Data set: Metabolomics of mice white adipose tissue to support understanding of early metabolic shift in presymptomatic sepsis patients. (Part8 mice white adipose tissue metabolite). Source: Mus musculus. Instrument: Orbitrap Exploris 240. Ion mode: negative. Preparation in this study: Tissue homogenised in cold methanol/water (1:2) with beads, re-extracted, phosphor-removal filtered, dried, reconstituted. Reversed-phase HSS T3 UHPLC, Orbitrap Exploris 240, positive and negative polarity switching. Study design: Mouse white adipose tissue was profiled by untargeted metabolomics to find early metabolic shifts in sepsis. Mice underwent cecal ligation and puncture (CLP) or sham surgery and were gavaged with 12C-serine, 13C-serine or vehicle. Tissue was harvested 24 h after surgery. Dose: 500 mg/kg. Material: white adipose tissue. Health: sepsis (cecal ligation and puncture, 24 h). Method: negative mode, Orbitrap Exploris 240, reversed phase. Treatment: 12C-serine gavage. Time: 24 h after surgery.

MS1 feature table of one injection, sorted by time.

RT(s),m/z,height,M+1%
679,343.893,3.2e4,-
679,208.977,3.0e4,-
679,679.706,2.8e4,-
679,480.793,2.6e4,-
680,162.934,3.1e4,-
681,778.711,4.4e4,-
681,477.778,3.3e4,-
681,202.929,3.1e4,-
681,538.826,3.0e4,-
681,147.935,3.0e4,-
681,756.740,3.8e4,-
681,330.899,2.9e4,-
681,167.924,2.8e4,-
681,483.792,2.7e4,-
682,403.849,3.5e4,-
683,147.942,4.1e4,-
683,327.906,4.1e4,-
683,522.776,3.8e4,-
683,260.902,3.4e4,-
683,455.786,3.3e4,-
683,493.820,3.2e4,-
683,219.951,1.1e5,-
684,102.934,6.9e4,-
684,462.878,6.8e4,-
684,218.952,3.9e4,-
684,216.870,3.3e4,-
684,579.814,3.1e4,-
684,179.903,3.0e4,-
684,154.974,3.0e4,-
685,290.890,3.5e4,-
685,463.890,3.4e4,-
685,357.922,3.1e4,-
685,123.911,3.0e4,-
685,236.920,2.7e4,-
685,171.879,4.9e4,-
686,241.914,6.1e4,-
686,158.939,4.8e4,-
686,186.853,4.7e4,-
686,793.691,4.6e4,-
686,312.837,4.4e4,-
686,209.919,4.2e4,-
686,246.908,3.8e4,-
686,452.923,3.5e4,-
686,157.863,3.4e4,-
686,142.929,3.3e4,-
686,159.008,3.2e4,-
686,402.851,3.0e4,-
686,199.851,2.8e4,-
687,223.901,1.1e5,-
687,212.911,9.6e4,-
687,175.962,5.8e4,-
687,147.947,5.5e4,-
687,171.947,4.6e4,-
687,165.894,3.9e4,-
687,594.838,3.4e4,-
687,690.750,4.0e4,-
687,550.799,3.4e4,-
687,522.776,3.2e4,-
687,131.944,3.0e4,-
687,167.924,2.8e4,-
688,426.829,4.2e4,-
688,238.858,3.8e4,-
688,251.915,3.4e4,-
688,201.867,2.9e4,-
688,228.897,2.7e4,-
689,474.781,4.9e4,-
689,293.179,3.7e4,-
689,790.695,3.7e4,-
689,321.889,3.2e4,-
689,744.785,2.9e4,-
689,544.818,4.1e4,-
689,328.891,3.0e4,-
690,669.749,4.8e4,-
690,233.890,4.2e4,-
690,407.879,4.0e4,-
690,535.807,3.5e4,-
690,536.211,3.2e4,-
690,437.814,2.9e4,-
690,174.961,2.8e4,-
690,102.933,9.5e4,-
690,320.834,4.5e4,-
690,355.849,3.8e4,-
690,176.949,3.7e4,-
690,518.831,3.6e4,-
691,451.808,3.4e4,-
691,530.793,3.2e4,-
691,192.890,3.2e4,-
692,673.742,5.1e4,-
692,327.906,3.8e4,-
692,333.865,3.6e4,-
692,262.858,3.4e4,-
692,340.203,3.3e4,-
692,189.889,4.1e4,-
692,231.871,2.6e4,-
693,598.854,4.4e4,-
693,206.855,4.1e4,-
693,117.000,3.5e4,-
693,321.872,3.3e4,-
693,203.074,3.0e4,-
694,349.867,5.6e4,-
694,616.768,4.0e4,-
694,556.720,4.0e4,-
694,164.895,3.9e4,-
694,285.853,3.5e4,-
694,357.922,3.3e4,-
694,276.896,3.1e4,-
694,100.953,3.1e4,-
694,187.097,3.0e4,-
694,126.874,5.7e4,-
694,271.228,4.2e4,-
694,539.825,3.7e4,-
694,260.902,3.4e4,-
694,538.801,3.4e4,-
694,527.808,3.2e4,-
694,199.894,3.2e4,-
694,119.033,2.7e4,-
695,493.819,2.9e4,-
695,679.705,2.8e4,-
696,219.951,1.1e5,-
696,98.939,1.1e5,-
696,284.878,3.6e4,-
696,146.884,3.5e4,-
696,450.842,3.2e4,-
696,483.792,2.9e4,-
696,481.793,2.7e4,-
696,83.931,5.9e4,-
696,228.897,4.0e4,-
696,324.908,3.8e4,-
696,181.907,3.2e4,-
697,102.934,7.0e4,-
698,557.871,3.9e4,-
698,455.787,3.7e4,-
698,251.915,3.2e4,-
698,657.749,5.1e4,-
698,517.779,3.4e4,-
699,123.911,3.6e4,-
699,240.855,2.8e4,-
700,231.871,3.8e4,-
700,214.880,3.6e4,-
700,189.940,3.6e4,-
700,624.756,3.5e4,-
700,102.933,7.2e4,-
700,208.977,3.5e4,-
700,170.833,3.4e4,-
700,314.848,3.2e4,-
701,223.901,1.3e5,-
701,339.233,4.4e4,-
701,535.807,3.8e4,-
701,635.755,3.2e4,-
701,186.888,2.9e4,-
701,324.846,2.8e4,-
701,494.815,2.7e4,-
702,289.895,4.9e4,-
702,306.908,3.5e4,-
702,327.906,2.8e4,-
702,172.894,4.9e4,-
702,617.768,3.9e4,-
702,100.953,3.6e4,-
702,330.827,3.5e4,-
702,357.922,3.3e4,-
702,466.834,3.0e4,-
703,241.914,3.7e4,-
703,343.893,3.4e4,-
703,147.942,2.6e4,-
704,192.890,3.7e4,-
704,488.778,3.3e4,-
704,330.899,3.2e4,-
704,680.058,1.0e5,-
704,250.884,4.8e4,-
704,778.711,3.9e4,-
704,89.941,3.8e4,-
704,203.074,3.3e4,-
704,690.751,3.2e4,-
704,134.988,3.1e4,-
704,246.908,2.9e4,-
705,670.029,6.8e4,60
705,102.933,6.6e4,-
705,206.855,4.7e4,-
705,679.705,3.5e4,-
706,681.059,7.2e4,63
706,191.946,3.0e4,-
706,678.798,2.9e4,-
706,145.924,1.0e5,-
706,183.856,8.6e4,-
706,127.942,5.3e4,-
706,171.947,4.9e4,-
706,216.870,4.9e4,-
706,271.874,4.0e4,-
706,369.878,3.8e4,-
706,176.949,3.4e4,-
707,212.921,5.4e4,-
707,189.889,3.8e4,-
707,309.857,3.8e4,-
707,147.935,3.7e4,-
707,319.890,3.4e4,-
708,162.934,4.0e4,-
708,398.887,3.3e4,-
708,202.929,3.1e4,-
708,223.902,1.2e5,-
708,141.936,3.8e4,-
708,750.722,3.4e4,-
708,403.849,2.9e4,-
708,260.902,2.8e4,-
708,324.908,2.7e4,-
708,227.887,2.7e4,-
708,488.779,2.7e4,-
709,624.707,4.2e4,-
709,320.834,4.1e4,-
709,756.740,3.6e4,-
709,256.921,3.2e4,-
709,292.883,2.9e4,-
710,617.768,5.0e4,-
710,550.799,4.1e4,-
710,214.926,3.6e4,-
710,306.909,3.2e4,-
710,204.974,3.4e4,-
710,616.767,3.4e4,-
710,579.811,3.3e4,-
710,117.000,3.2e4,-
710,667.704,2.9e4,-
711,219.951,1.1e5,-
711,557.813,3.1e4,-
711,437.814,2.8e4,-
712,544.818,3.7e4,-
712,365.884,4.1e4,-
712,154.974,3.3e4,-
712,535.807,3.2e4,-
712,860.677,3.0e4,-
712,187.098,2.9e4,-
712,414.851,2.9e4,-
713,302.874,4.0e4,-
713,170.833,3.9e4,-
713,533.807,3.1e4,-
713,262.858,3.0e4,-
713,261.901,2.9e4,-
714,175.962,6.1e4,-
714,181.907,3.0e4,-
714,209.928,2.6e4,-
714,251.938,5.8e4,-
715,102.934,8.1e4,-
715,464.803,3.8e4,-
715,285.853,3.6e4,-
715,343.893,3.1e4,-
715,128.871,3.0e4,-
715,83.931,4.6e4,-
715,452.923,3.2e4,-
716,266.896,3.7e4,-
716,130.984,3.6e4,-
716,146.884,3.4e4,-
716,561.865,3.4e4,-
716,202.929,3.0e4,-
717,174.926,3.4e4,-
717,237.959,2.9e4,-
717,318.891,2.8e4,-
717,167.923,2.8e4,-
717,641.777,2.8e4,-
717,146.942,2.7e4,-
718,278.890,5.2e4,-
718,318.798,4.4e4,-
718,556.720,4.0e4,-
718,248.922,3.9e4,-
718,463.890,3.7e4,-
718,612.748,3.2e4,-
718,597.790,3.1e4,-
719,270.971,5.6e4,-
719,474.781,4.7e4,-
719,557.813,3.0e4,-
719,102.934,8.5e4,-
719,104.929,4.7e4,-
719,343.893,3.7e4,-
719,340.203,3.6e4,-
719,305.870,3.4e4,-
719,690.749,3.2e4,-
719,117.000,3.1e4,-
720,748.724,4.1e4,-
720,372.901,4.1e4,-
720,517.779,4.0e4,-
720,256.868,3.7e4,-
720,325.907,3.7e4,-
720,164.895,3.1e4,-
720,606.788,2.8e4,-
721,314.848,3.0e4,-
721,669.750,4.6e4,-
721,624.708,3.7e4,-
721,256.921,3.4e4,-
721,220.945,3.3e4,-
721,171.947,3.2e4,-
721,367.877,3.0e4,-
721,527.808,2.8e4,-
721,227.887,2.8e4,-
722,159.887,4.5e4,-
722,348.839,3.7e4,-
722,495.791,3.1e4,-
723,356.130,4.7e4,-
723,532.810,3.1e4,-
723,481.793,3.0e4,-
723,219.951,1.0e5,-
723,102.933,6.5e4,-
723,579.812,3.5e4,-
723,264.889,3.4e4,-
724,308.864,4.9e4,-
724,288.937,4.6e4,-
724,403.850,3.4e4,-
724,203.074,3.2e4,-
724,816.710,3.2e4,-
724,790.698,2.7e4,-
724,209.929,2.7e4,-
724,535.807,2.7e4,-
725,544.819,4.1e4,-
725,154.974,3.3e4,-
725,414.851,3.1e4,-
725,344.864,3.0e4,-
725,355.849,3.0e4,-
725,266.896,2.9e4,-
725,624.755,4.4e4,-
725,766.695,3.5e4,-
725,141.936,3.4e4,-
725,147.935,3.3e4,-
725,466.796,3.3e4,-
725,214.926,3.3e4,-
725,455.787,3.3e4,-
725,450.842,3.2e4,-
725,480.793,3.0e4,-
725,187.098,3.0e4,-
725,402.851,2.8e4,-
725,598.780,2.7e4,-
726,223.901,1.2e5,-
726,209.919,4.4e4,-
726,616.768,3.8e4,-
726,157.863,3.2e4,-
726,199.894,3.2e4,-
727,238.858,3.5e4,-
727,131.944,3.0e4,-
727,204.974,3.4e4,-
727,186.888,2.7e4,-
728,172.894,4.3e4,-
728,468.816,4.2e4,-
728,793.691,4.1e4,-
728,178.904,3.9e4,-
728,89.941,3.7e4,-
728,324.908,3.5e4,-
728,407.879,3.3e4,-
728,261.881,2.8e4,-
729,538.801,3.6e4,-
729,146.884,3.2e4,-
729,314.848,3.0e4,-
729,541.824,4.0e4,-
729,357.922,3.5e4,-
729,231.871,3.5e4,-
729,530.791,3.1e4,-
730,747.692,5.1e4,-
730,403.849,3.5e4,-
730,482.811,3.3e4,-
730,157.863,3.2e4,-
730,744.785,3.1e4,-
730,193.997,3.1e4,-
731,611.717,4.0e4,-
731,147.942,3.1e4,-
731,488.780,3.0e4,-
731,223.901,9.4e4,-
731,102.934,7.1e4,-
731,606.039,3.6e4,-
731,100.905,3.2e4,-
731,221.842,3.0e4,-
731,299.825,3.0e4,-
731,318.891,2.9e4,-
732,117.000,3.5e4,-
732,418.846,3.4e4,-
732,579.812,3.2e4,-
732,472.812,2.7e4,-
732,167.924,2.7e4,-
733,477.778,2.8e4,-
733,219.951,1.2e5,-
733,402.851,3.6e4,-
733,124.891,3.3e4,-
733,404.954,3.1e4,-
733,556.792,3.0e4,-
733,214.880,2.9e4,-
734,355.849,2.7e4,-
734,335.881,2.6e4,-
735,576.863,4.2e4,-
735,260.902,3.2e4,-
735,248.922,3.1e4,-
735,394.818,2.8e4,-
735,141.936,3.5e4,-
735,616.768,3.4e4,-
736,102.934,7.8e4,-
736,414.851,4.4e4,-
736,131.944,3.3e4,-
736,292.883,3.1e4,-
736,209.928,2.6e4,-
737,200.859,9.3e4,-
737,121.905,8.3e4,-
737,241.914,5.5e4,-
737,83.931,4.4e4,-
737,174.951,4.0e4,-
737,132.923,3.9e4,-
737,191.946,3.2e4,-
737,264.889,3.2e4,-
737,306.908,3.0e4,-
